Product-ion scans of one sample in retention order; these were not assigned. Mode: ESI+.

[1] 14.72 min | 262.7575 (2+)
BEGIN PEAKS
mz[112.8957]=1.00
mz[114.8930]=0.52
mz[70.0652]=0.10
mz[86.0964]=0.09
END PEAKS

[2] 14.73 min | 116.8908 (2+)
BEGIN PEAKS
mz[116.8909]=1.00
mz[72.0444]=0.07
mz[100.1120]=0.04
mz[73.0840]=0.03
mz[72.0808]=0.03
mz[74.9308]=0.03
mz[58.0654]=0.02
mz[98.9751]=0.01
mz[91.6236]=0.01
mz[91.6212]=0.01
mz[100.0754]=0.01
mz[59.0493]=0.01
mz[57.9350]=0.01
mz[89.0788]=0.01
mz[71.0685]=0.01
mz[93.9596]=0.01
mz[111.6325]=0.01
mz[73.5526]=0.01
mz[102.2877]=0.01
mz[74.7876]=0.01
mz[120.8163]=0.01
mz[119.6881]=0.01
END PEAKS

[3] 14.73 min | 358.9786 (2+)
BEGIN PEAKS
mz[91.9664]=1.00
mz[55.9900]=0.22
mz[93.9634]=0.19
mz[86.0964]=0.08
mz[56.9740]=0.05
mz[112.8957]=0.03
mz[132.1020]=0.03
END PEAKS

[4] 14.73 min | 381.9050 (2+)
BEGIN PEAKS
mz[112.8957]=1.00
mz[114.8930]=0.64
mz[116.8909]=0.04
END PEAKS

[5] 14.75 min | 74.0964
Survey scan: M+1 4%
BEGIN PEAKS
mz[74.0964]=1.00
mz[74.0600]=0.02
END PEAKS

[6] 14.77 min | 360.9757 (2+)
BEGIN PEAKS
mz[129.0183]=1.00
mz[91.9664]=0.99
mz[93.9634]=0.56
mz[55.9900]=0.38
mz[86.0964]=0.15
mz[185.0809]=0.12
mz[56.9740]=0.09
mz[132.1021]=0.07
mz[157.0133]=0.07
mz[57.9881]=0.06
mz[70.0652]=0.05
mz[139.0025]=0.03
mz[57.0702]=0.02
mz[91.6213]=0.02
mz[111.0076]=0.02
END PEAKS

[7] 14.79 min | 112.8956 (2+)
BEGIN PEAKS
mz[112.8957]=1.00
mz[96.0807]=0.18
mz[70.0652]=0.18
mz[72.0808]=0.06
mz[71.9402]=0.02
mz[56.0497]=0.01
mz[122.4893]=0.01
mz[76.7862]=0.01
mz[122.4243]=0.01
mz[58.0654]=0.01
mz[99.0970]=0.01
mz[69.0335]=0.01
mz[50.2664]=0.01
mz[90.3932]=0.01
mz[73.0156]=0.01
mz[57.5164]=0.01
mz[53.2902]=0.01
END PEAKS

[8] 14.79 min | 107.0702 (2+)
BEGIN PEAKS
mz[89.0597]=1.00
mz[63.0442]=0.15
mz[79.0542]=0.08
mz[107.0704]=0.04
mz[110.3417]=0.04
mz[89.9397]=0.03
mz[119.0763]=0.03
mz[60.5590]=0.03
mz[59.5802]=0.03
mz[59.9645]=0.03
mz[52.1330]=0.03
mz[51.2679]=0.03
mz[50.5185]=0.02
END PEAKS

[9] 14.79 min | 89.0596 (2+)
BEGIN PEAKS
mz[89.0597]=1.00
mz[72.0808]=0.45
mz[87.0040]=0.44
mz[90.9477]=0.18
mz[72.9371]=0.14
mz[74.9975]=0.13
mz[75.4960]=0.12
mz[72.0443]=0.10
mz[71.0685]=0.06
mz[84.0028]=0.05
mz[108.9584]=0.05
mz[58.0654]=0.04
mz[86.5057]=0.04
mz[96.0092]=0.03
mz[77.9986]=0.03
mz[55.0544]=0.03
mz[66.4909]=0.03
mz[77.9623]=0.03
mz[105.8015]=0.03
mz[73.1219]=0.03
mz[55.6821]=0.02
mz[54.8825]=0.02
END PEAKS

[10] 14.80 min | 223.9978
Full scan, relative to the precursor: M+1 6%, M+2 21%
BEGIN PEAKS
mz[86.0964]=1.00
mz[69.0700]=0.12
mz[223.9980]=0.04
mz[189.0056]=0.03
END PEAKS

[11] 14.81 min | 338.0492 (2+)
BEGIN PEAKS
mz[112.8957]=1.00
mz[114.8930]=0.91
mz[71.0371]=0.19
mz[183.0848]=0.15
mz[182.0815]=0.07
mz[116.8911]=0.07
mz[155.0895]=0.06
mz[154.0866]=0.05
mz[73.0340]=0.05
mz[296.1924]=0.04
mz[360.9492]=0.04
mz[128.7899]=0.04
mz[171.7897]=0.04
mz[142.9502]=0.04
mz[75.6252]=0.04
mz[193.6568]=0.03
mz[246.8209]=0.03
mz[116.3126]=0.03
mz[124.4016]=0.03
mz[170.4316]=0.03
mz[121.5794]=0.03
mz[58.9272]=0.03
END PEAKS

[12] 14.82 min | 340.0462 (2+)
BEGIN PEAKS
mz[114.8930]=1.00
mz[71.0371]=0.93
mz[112.8958]=0.90
mz[73.0341]=0.75
mz[140.1434]=0.18
mz[265.8470]=0.15
mz[323.8519]=0.15
mz[293.1014]=0.15
mz[326.3243]=0.15
mz[232.3231]=0.14
mz[98.7440]=0.14
mz[326.5704]=0.14
mz[293.9434]=0.14
mz[323.9581]=0.13
mz[173.1546]=0.13
mz[71.2279]=0.12
mz[84.5979]=0.12
mz[52.8664]=0.11
mz[68.2881]=0.11
mz[55.8428]=0.10
mz[65.2239]=0.10
mz[51.5321]=0.10
END PEAKS

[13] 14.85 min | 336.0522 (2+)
BEGIN PEAKS
mz[204.0846]=1.00
mz[112.8956]=0.79
mz[203.0816]=0.62
mz[91.6208]=0.55
mz[91.6239]=0.42
mz[71.0371]=0.41
mz[114.8932]=0.24
mz[86.0965]=0.23
mz[177.0437]=0.15
mz[254.4973]=0.14
mz[221.0460]=0.12
mz[330.7514]=0.12
mz[232.2983]=0.12
mz[87.0262]=0.12
mz[151.2444]=0.12
mz[289.4357]=0.11
mz[222.9249]=0.11
mz[138.7621]=0.11
mz[209.4806]=0.11
mz[182.7840]=0.11
mz[146.9624]=0.10
mz[174.2205]=0.10
END PEAKS

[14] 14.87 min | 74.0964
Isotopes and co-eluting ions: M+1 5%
BEGIN PEAKS
mz[74.0964]=1.00
mz[74.0600]=0.02
END PEAKS

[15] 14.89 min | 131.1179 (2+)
BEGIN PEAKS
mz[131.1179]=1.00
mz[88.0757]=0.06
mz[113.1073]=0.02
mz[70.0652]=0.01
mz[129.1022]=0.01
mz[84.0808]=0.01
mz[87.0917]=0.01
mz[56.0498]=0.01
mz[89.9063]=0.01
mz[58.0654]=0.01
END PEAKS

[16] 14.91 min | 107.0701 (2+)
BEGIN PEAKS
mz[89.0597]=1.00
mz[117.1723]=0.06
mz[73.4119]=0.06
mz[91.8290]=0.05
mz[100.6611]=0.05
mz[57.6017]=0.05
mz[51.4158]=0.05
mz[63.0443]=0.04
mz[50.3949]=0.04
mz[51.7649]=0.04
END PEAKS

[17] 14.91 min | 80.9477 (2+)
BEGIN PEAKS
mz[80.9478]=1.00
mz[66.0440]=0.01
mz[65.8549]=0.01
mz[67.2023]=0.01
mz[55.7992]=0.01
mz[53.0957]=0.01
mz[74.5783]=0.01
mz[57.0765]=0.01
mz[66.8645]=0.01
mz[59.7445]=0.01
mz[70.2517]=0.01
mz[53.0854]=0.01
mz[67.0790]=0.01
END PEAKS

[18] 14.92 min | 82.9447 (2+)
BEGIN PEAKS
mz[82.9449]=1.00
mz[55.0546]=0.02
mz[100.4160]=0.01
mz[91.6209]=0.01
mz[72.7771]=0.01
mz[94.8340]=0.01
mz[88.4262]=0.01
mz[72.2786]=0.01
mz[61.1467]=0.01
mz[67.3421]=0.01
mz[74.0346]=0.01
mz[73.3735]=0.01
mz[52.5667]=0.01
mz[52.1396]=0.01
mz[51.4137]=0.01
END PEAKS

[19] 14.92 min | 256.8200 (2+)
BEGIN PEAKS
mz[80.9478]=1.00
mz[82.9448]=0.34
mz[140.9035]=0.02
mz[138.9064]=0.02
END PEAKS

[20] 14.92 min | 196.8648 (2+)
BEGIN PEAKS
mz[80.9478]=1.00
END PEAKS

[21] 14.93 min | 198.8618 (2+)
BEGIN PEAKS
mz[80.9478]=1.00
mz[82.9449]=0.52
END PEAKS

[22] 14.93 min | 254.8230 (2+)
BEGIN PEAKS
mz[80.9478]=1.00
mz[138.9065]=0.03
END PEAKS

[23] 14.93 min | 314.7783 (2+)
BEGIN PEAKS
mz[80.9478]=1.00
mz[82.9448]=0.25
mz[138.9065]=0.05
mz[140.9035]=0.03
END PEAKS

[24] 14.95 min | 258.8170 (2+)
BEGIN PEAKS
mz[82.9448]=1.00
mz[80.9478]=0.96
mz[140.9035]=0.04
END PEAKS

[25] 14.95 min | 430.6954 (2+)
BEGIN PEAKS
mz[80.9478]=1.00
mz[82.9448]=0.17
mz[138.9065]=0.13
mz[196.8651]=0.08
mz[198.8621]=0.06
mz[140.9035]=0.05
END PEAKS

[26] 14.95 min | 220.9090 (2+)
BEGIN PEAKS
mz[80.9479]=1.00
mz[104.9923]=0.05
END PEAKS

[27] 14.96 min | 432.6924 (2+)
BEGIN PEAKS
mz[80.9478]=1.00
mz[82.9448]=0.41
mz[198.8621]=0.11
mz[140.9035]=0.10
mz[138.9064]=0.10
mz[196.8651]=0.04
mz[200.8591]=0.03
END PEAKS

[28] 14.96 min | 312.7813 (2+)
BEGIN PEAKS
mz[80.9478]=1.00
mz[138.9065]=0.06
END PEAKS

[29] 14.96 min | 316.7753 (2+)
BEGIN PEAKS
mz[80.9478]=1.00
mz[82.9449]=0.68
mz[140.9035]=0.06
mz[138.9065]=0.03
mz[198.8620]=0.02
END PEAKS

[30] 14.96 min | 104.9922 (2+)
BEGIN PEAKS
mz[91.6231]=1.00
mz[56.1022]=0.66
mz[102.0012]=0.64
mz[89.9867]=0.59
mz[91.4810]=0.59
mz[75.2475]=0.59
mz[91.3373]=0.59
mz[116.0071]=0.57
mz[120.5192]=0.55
mz[92.9827]=0.55
mz[115.8509]=0.51
mz[70.1341]=0.50
mz[68.4371]=0.50
mz[87.3015]=0.49
END PEAKS

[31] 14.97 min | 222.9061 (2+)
BEGIN PEAKS
mz[82.9449]=1.00
mz[80.9478]=0.99
mz[104.9923]=0.10
END PEAKS

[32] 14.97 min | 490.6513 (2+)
BEGIN PEAKS
mz[80.9478]=1.00
mz[82.9449]=0.34
mz[138.9065]=0.18
mz[198.8621]=0.17
mz[140.9035]=0.14
mz[196.8651]=0.12
mz[200.8592]=0.04
mz[256.8203]=0.04
END PEAKS

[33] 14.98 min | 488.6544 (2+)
BEGIN PEAKS
mz[80.9478]=1.00
mz[138.9065]=0.22
mz[196.8651]=0.18
mz[82.9448]=0.15
mz[198.8621]=0.10
mz[140.9035]=0.07
mz[256.8205]=0.03
mz[254.8234]=0.03
END PEAKS

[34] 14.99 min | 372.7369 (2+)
BEGIN PEAKS
mz[80.9478]=1.00
mz[82.9449]=0.21
mz[138.9065]=0.14
mz[140.9035]=0.07
mz[198.8622]=0.04
mz[196.8651]=0.04
END PEAKS

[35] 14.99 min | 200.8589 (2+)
BEGIN PEAKS
mz[82.9449]=1.00
mz[80.9479]=0.50
END PEAKS

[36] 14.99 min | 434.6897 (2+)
BEGIN PEAKS
mz[80.9478]=1.00
mz[82.9448]=0.75
mz[140.9035]=0.15
mz[198.8621]=0.11
mz[138.9065]=0.08
mz[200.8591]=0.08
mz[142.9005]=0.04
mz[196.8650]=0.02
END PEAKS

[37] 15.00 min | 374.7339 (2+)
BEGIN PEAKS
mz[80.9478]=1.00
mz[82.9449]=0.51
mz[140.9035]=0.14
mz[138.9065]=0.10
mz[198.8621]=0.06
END PEAKS

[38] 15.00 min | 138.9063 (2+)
BEGIN PEAKS
mz[80.9479]=1.00
END PEAKS

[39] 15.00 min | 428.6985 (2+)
BEGIN PEAKS
mz[80.9478]=1.00
mz[138.9065]=0.15
mz[196.8651]=0.12
mz[254.8234]=0.02
END PEAKS

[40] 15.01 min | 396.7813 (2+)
BEGIN PEAKS
mz[80.9478]=1.00
mz[82.9449]=0.26
mz[138.9065]=0.07
mz[104.9923]=0.06
mz[140.9035]=0.05
mz[198.8621]=0.03
mz[220.9094]=0.03
mz[196.8651]=0.02
END PEAKS

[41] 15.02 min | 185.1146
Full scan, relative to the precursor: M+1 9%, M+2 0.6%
BEGIN PEAKS
mz[185.1149]=1.00
mz[162.1575]=0.01
mz[79.0187]=0.01
mz[57.9266]=0.01
END PEAKS

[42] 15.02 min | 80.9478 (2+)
BEGIN PEAKS
mz[80.9479]=1.00
mz[88.5629]=0.01
mz[52.1147]=0.01
mz[85.9722]=0.01
mz[74.7263]=0.01
mz[61.0927]=0.01
END PEAKS

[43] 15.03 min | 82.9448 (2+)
BEGIN PEAKS
mz[82.9449]=1.00
mz[93.4305]=0.01
mz[80.8897]=0.01
mz[97.3265]=0.01
mz[75.6240]=0.01
mz[58.3506]=0.01
mz[56.4746]=0.01
END PEAKS

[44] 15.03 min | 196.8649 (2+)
BEGIN PEAKS
mz[80.9479]=1.00
END PEAKS

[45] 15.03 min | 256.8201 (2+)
BEGIN PEAKS
mz[80.9479]=1.00
mz[82.9449]=0.34
mz[138.9065]=0.02
mz[140.9036]=0.02
END PEAKS

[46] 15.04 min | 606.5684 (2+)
BEGIN PEAKS
mz[80.9478]=1.00
mz[196.8651]=0.30
mz[198.8621]=0.29
mz[82.9448]=0.26
mz[138.9065]=0.22
mz[256.8204]=0.20
mz[254.8233]=0.13
mz[140.9035]=0.12
mz[258.8174]=0.05
mz[200.8592]=0.05
END PEAKS

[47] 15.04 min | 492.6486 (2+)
BEGIN PEAKS
mz[80.9479]=1.00
mz[82.9449]=0.64
mz[198.8622]=0.22
mz[140.9035]=0.22
mz[138.9065]=0.14
mz[200.8592]=0.11
mz[196.8652]=0.07
mz[142.9006]=0.04
mz[256.8204]=0.04
mz[258.8175]=0.04
END PEAKS

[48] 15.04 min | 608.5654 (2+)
BEGIN PEAKS
mz[80.9478]=1.00
mz[82.9449]=0.44
mz[198.8621]=0.38
mz[256.8204]=0.22
mz[196.8651]=0.21
mz[140.9035]=0.20
mz[138.9065]=0.20
mz[200.8592]=0.13
mz[258.8174]=0.13
mz[254.8234]=0.08
mz[142.9005]=0.03
END PEAKS

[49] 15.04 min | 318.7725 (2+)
BEGIN PEAKS
mz[82.9449]=1.00
mz[80.9479]=0.67
mz[140.9035]=0.06
mz[259.1424]=0.05
mz[185.0584]=0.04
mz[142.9006]=0.03
mz[257.1269]=0.03
END PEAKS

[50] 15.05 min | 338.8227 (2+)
BEGIN PEAKS
mz[80.9479]=1.00
mz[82.9449]=0.37
mz[104.9923]=0.11
mz[138.9065]=0.04
mz[140.9036]=0.03
END PEAKS

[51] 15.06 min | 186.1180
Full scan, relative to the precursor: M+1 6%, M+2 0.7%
BEGIN PEAKS
mz[186.1182]=1.00
mz[118.6519]=0.01
mz[83.7826]=0.01
mz[112.3681]=0.01
mz[146.9729]=0.01
mz[82.3675]=0.01
mz[94.7488]=0.01
mz[73.1805]=0.01
mz[54.9997]=0.01
END PEAKS

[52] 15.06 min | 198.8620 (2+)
BEGIN PEAKS
mz[80.9478]=1.00
mz[82.9449]=0.53
END PEAKS

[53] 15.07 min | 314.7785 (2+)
BEGIN PEAKS
mz[80.9478]=1.00
mz[82.9449]=0.26
mz[138.9065]=0.05
mz[140.9035]=0.04
END PEAKS

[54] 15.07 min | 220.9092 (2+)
BEGIN PEAKS
mz[80.9478]=1.00
mz[104.9923]=0.06
END PEAKS

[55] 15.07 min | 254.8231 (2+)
BEGIN PEAKS
mz[80.9478]=1.00
mz[138.9064]=0.03
END PEAKS

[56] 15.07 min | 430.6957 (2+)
BEGIN PEAKS
mz[80.9478]=1.00
mz[82.9448]=0.17
mz[138.9065]=0.12
mz[196.8651]=0.08
mz[198.8621]=0.06
mz[140.9035]=0.05
END PEAKS

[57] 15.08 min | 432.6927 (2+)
BEGIN PEAKS
mz[80.9478]=1.00
mz[82.9448]=0.42
mz[140.9035]=0.10
mz[198.8620]=0.10
mz[138.9064]=0.10
mz[196.8650]=0.05
mz[200.8591]=0.03
END PEAKS

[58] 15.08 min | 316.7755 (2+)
BEGIN PEAKS
mz[80.9478]=1.00
mz[82.9448]=0.70
mz[140.9035]=0.06
mz[138.9065]=0.03
END PEAKS

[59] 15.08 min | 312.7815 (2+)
BEGIN PEAKS
mz[80.9478]=1.00
mz[138.9065]=0.07
END PEAKS

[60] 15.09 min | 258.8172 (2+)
BEGIN PEAKS
mz[80.9478]=1.00
mz[82.9448]=0.98
mz[140.9035]=0.04
END PEAKS

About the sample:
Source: Mus musculus
MS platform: Thermo Exactive Plus Orbitrap
Treatment: LPS
Material: bone marrow-derived macrophages
Genotype: wild type
Method: HILIC, positive mode
Time: 9 h
Sample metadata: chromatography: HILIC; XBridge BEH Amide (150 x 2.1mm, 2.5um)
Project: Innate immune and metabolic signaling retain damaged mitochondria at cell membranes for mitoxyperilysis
